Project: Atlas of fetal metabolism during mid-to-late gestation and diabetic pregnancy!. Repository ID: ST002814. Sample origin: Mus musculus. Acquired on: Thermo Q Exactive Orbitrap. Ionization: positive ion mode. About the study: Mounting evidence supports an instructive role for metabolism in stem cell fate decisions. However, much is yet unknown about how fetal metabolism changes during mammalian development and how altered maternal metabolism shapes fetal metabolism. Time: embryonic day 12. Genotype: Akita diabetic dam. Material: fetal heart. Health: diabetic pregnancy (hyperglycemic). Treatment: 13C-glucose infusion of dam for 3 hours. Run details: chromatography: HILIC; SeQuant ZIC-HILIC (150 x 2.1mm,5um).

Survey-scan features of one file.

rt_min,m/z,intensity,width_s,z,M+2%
13.01,274.273,6.1e3,30,-,-
13.01,320.968,6.1e3,47,-,-
13.01,272.257,5.9e3,156,-,-
13.06,175.111,1.4e5,33,-,-
13.06,175.056,1.1e5,26,-,-
13.06,175.109,5.8e4,33,-,-
13.06,212.013,4.1e4,46,-,-
13.06,175.101,2.8e4,23,-,-
13.06,259.074,2.6e4,20,-,-
13.06,175.134,2.5e4,26,-,-
13.06,179.090,1.9e4,26,-,-
13.06,237.080,1.9e4,26,-,-
13.06,408.187,1.7e4,20,-,-
13.06,157.170,1.2e4,77,-,-
13.06,317.059,1.1e4,27,-,-
13.06,153.091,9.9e3,539,-,-
13.06,342.169,9.1e3,234,-,-
13.06,181.122,9.0e3,167,-,-
13.06,99.055,8.7e3,105,-,-
13.06,189.147,8.5e3,71,-,-
13.06,172.169,7.2e3,323,-,-
13.06,222.112,6.4e3,23,-,-
13.06,331.001,6.4e3,184,-,-
13.06,394.188,6.3e3,118,-,-
13.06,353.206,6.3e3,340,-,-
13.06,391.959,5.4e3,37,-,-
13.12,175.179,6.0e4,30,-,-
13.12,123.040,5.1e4,594,-,-
13.12,180.044,4.3e4,425,-,-
13.12,175.153,2.3e4,27,-,-
13.12,175.131,2.1e4,26,-,-
13.12,276.073,1.8e4,26,-,-
13.12,174.934,1.3e4,26,-,-
13.12,195.065,9.6e3,459,-,-
13.12,198.097,8.2e3,44,-,-
13.12,125.038,7.6e3,435,-,-
13.12,314.178,7.3e3,68,-,-
13.12,198.007,6.9e3,122,-,-
13.12,284.196,6.4e3,44,-,-
13.12,215.157,6.3e3,40,-,-
13.12,165.102,5.8e3,30,-,-
13.17,178.986,1.1e4,269,-,-
13.17,184.966,1.0e4,71,-,-
13.17,185.117,9.3e3,459,-,-
13.17,206.102,8.4e3,234,-,-
13.17,190.143,8.0e3,148,-,-
13.17,297.289,7.5e3,50,-,-
13.17,182.117,7.2e3,78,-,-
13.17,135.080,7.0e3,33,-,-
13.17,225.122,6.6e3,446,-,-
13.17,272.032,6.0e3,287,-,-
13.17,315.148,5.6e3,37,-,-
13.17,166.049,5.5e3,40,-,-
13.17,137.081,5.3e3,23,-,-
13.23,336.914,1.0e4,17,-,-
13.23,160.108,7.2e3,125,-,-
13.23,183.138,7.2e3,167,-,-
13.23,299.257,6.8e3,102,-,-
13.23,206.139,6.5e3,54,-,-
13.23,194.997,6.0e3,89,-,-
13.23,232.190,5.8e3,34,-,-
13.23,199.014,5.0e3,27,-,-
13.28,137.071,2.3e5,30,1,-
13.28,326.237,3.8e4,51,-,-
13.28,255.097,2.2e4,40,-,-
13.28,244.932,1.1e4,95,-,-
13.28,179.010,9.3e3,283,-,-
13.28,200.164,7.9e3,476,-,-
13.28,110.060,5.6e3,51,-,-
13.28,103.087,5.3e3,58,-,-
13.34,175.059,3.6e4,24,-,-
13.34,212.014,3.2e4,14,-,-
13.34,318.938,6.9e3,57,-,-
13.34,222.920,6.0e3,41,-,-
13.34,201.148,5.2e3,27,-,-
13.40,320.217,7.7e4,44,-,-
13.40,322.909,9.3e3,95,-,-
13.40,246.921,5.0e3,31,-,-
13.46,321.220,3.2e4,44,-,-
13.46,322.223,1.8e4,41,-,-
13.46,266.914,9.0e3,88,-,-
13.46,180.086,6.8e3,323,-,-
13.46,91.054,5.7e3,129,-,-
13.46,261.159,5.4e3,24,-,-
13.52,164.066,8.8e4,439,-,-
13.52,189.161,1.4e4,21,-,-
13.52,323.227,1.4e4,51,-,-
13.57,211.116,4.6e4,24,-,-
13.57,144.113,2.0e4,27,-,-
13.57,233.098,1.4e4,21,-,-
13.57,161.092,5.9e3,24,-,-
13.57,171.120,5.5e3,263,-,-
13.57,212.341,5.4e3,55,-,-
13.57,406.221,5.3e3,17,-,-
13.63,190.131,3.2e4,27,-,-
13.63,189.125,1.6e4,24,-,-
13.63,400.222,1.3e4,24,-,-
13.63,189.123,8.2e3,55,-,-
13.63,189.148,7.2e3,168,-,-
13.63,232.117,6.9e3,256,-,-
13.63,400.886,5.2e3,48,-,-
13.63,321.912,4.5e3,34,-,-
13.69,156.149,5.2e3,24,-,-
13.69,227.200,5.1e3,48,-,-
13.69,238.897,4.4e3,24,-,-
13.74,193.001,1.2e4,166,-,-
13.74,208.934,5.3e3,130,-,-
13.74,222.112,5.0e3,89,-,-
13.74,210.112,3.8e3,21,-,-
13.80,143.070,5.0e3,58,-,-
13.80,118.082,4.4e3,34,-,-
13.85,78.956,4.9e3,58,-,-
13.91,262.887,1.3e5,27,-,-
13.91,274.958,1.1e5,27,-,-
13.91,279.914,7.1e4,27,-,-
13.91,284.869,6.4e4,27,-,-
13.91,473.974,1.4e4,27,-,-
13.91,360.905,1.3e4,27,-,-
13.91,328.833,7.6e3,17,-,-
13.91,366.909,7.3e3,17,-,-
13.91,316.927,6.6e3,14,-,-
13.91,382.886,5.9e3,21,-,-
13.91,204.159,5.2e3,126,-,-
13.91,166.049,4.9e3,21,-,-
13.97,212.105,5.2e4,249,-,-
13.97,306.851,2.3e4,31,-,-
13.97,325.895,2.0e4,27,-,-
13.97,212.138,2.0e4,24,-,-
13.97,469.019,1.6e4,27,-,-
13.97,300.843,1.0e4,24,-,-
13.97,278.861,9.1e3,24,-,-
13.97,495.956,7.7e3,21,-,-
13.97,320.927,6.5e3,21,-,-
13.97,347.877,6.0e3,21,-,-
13.97,159.124,5.7e3,86,-,-
13.97,259.937,5.4e3,17,-,-
13.97,214.179,4.3e3,65,-,-
13.97,227.138,4.1e3,17,-,-
13.97,303.901,4.0e3,17,-,-
14.03,277.094,5.5e3,212,-,-
14.08,382.199,5.1e3,48,-,-
14.08,212.045,4.7e3,17,-,-
14.08,186.185,4.4e3,85,-,-
14.14,88.058,4.4e3,27,-,-
14.20,159.101,4.8e3,85,-,-
14.20,192.138,4.5e3,41,-,-
14.25,270.180,6.7e3,236,-,-
14.25,406.221,4.3e3,75,-,-
14.31,337.898,2.1e5,24,-,-
14.31,354.924,1.4e5,27,-,-
14.31,342.853,6.4e4,27,-,-
14.31,359.880,6.1e4,27,-,-
14.31,364.835,6.1e4,27,-,-
14.31,386.817,2.3e4,24,-,-
14.31,400.895,1.1e4,20,-,-
14.31,416.871,1.0e4,20,-,-
14.31,553.941,8.5e3,20,-,-
14.31,396.893,8.1e3,20,-,-
14.31,405.849,7.1e3,20,-,-
14.31,408.799,6.7e3,17,-,-
14.31,462.853,6.7e3,27,-,-
14.31,536.163,5.6e3,48,-,-
14.31,118.082,4.8e3,225,-,-
14.37,548.985,8.3e3,20,-,-
14.37,575.922,6.2e3,20,-,-
14.37,380.809,6.0e3,14,-,-
14.37,101.060,5.2e3,89,-,-
14.43,91.054,5.2e3,55,-,-
14.48,415.209,6.0e3,48,-,-
14.48,394.188,5.1e3,58,-,-
14.48,122.096,4.4e3,24,-,-
14.48,161.092,4.3e3,27,-,-
14.48,125.096,4.0e3,17,-,-
14.54,249.195,4.7e3,65,-,-
14.60,203.006,1.3e4,269,-,-
14.60,382.199,4.2e3,38,-,-
14.65,298.273,5.7e3,178,-,-
14.65,296.257,5.1e3,37,-,-
14.65,103.087,4.8e3,37,-,-
14.65,213.184,4.8e3,96,-,-
14.65,186.952,4.7e3,75,-,-
14.65,216.195,4.0e3,34,-,-
14.71,251.054,5.2e3,20,-,-
14.71,234.089,5.1e3,246,-,-
14.71,194.098,4.5e3,24,-,-
14.71,274.935,4.3e3,41,-,-
14.71,190.957,3.9e3,20,-,-
14.71,136.112,3.9e3,38,-,-
14.71,241.085,3.8e3,55,-,-
14.71,395.997,3.8e3,17,-,-
14.76,217.949,1.5e4,286,-,-
14.76,297.289,5.9e3,72,-,-
14.82,212.179,1.9e4,31,-,-
14.82,94.065,4.7e3,55,-,-
14.82,196.016,4.6e3,21,-,-
14.82,187.944,4.4e3,41,-,-
14.88,142.948,5.5e4,313,-,-
14.88,434.891,3.7e4,24,-,-
14.88,417.864,1.8e4,24,-,-
14.88,154.990,1.8e4,51,-,-
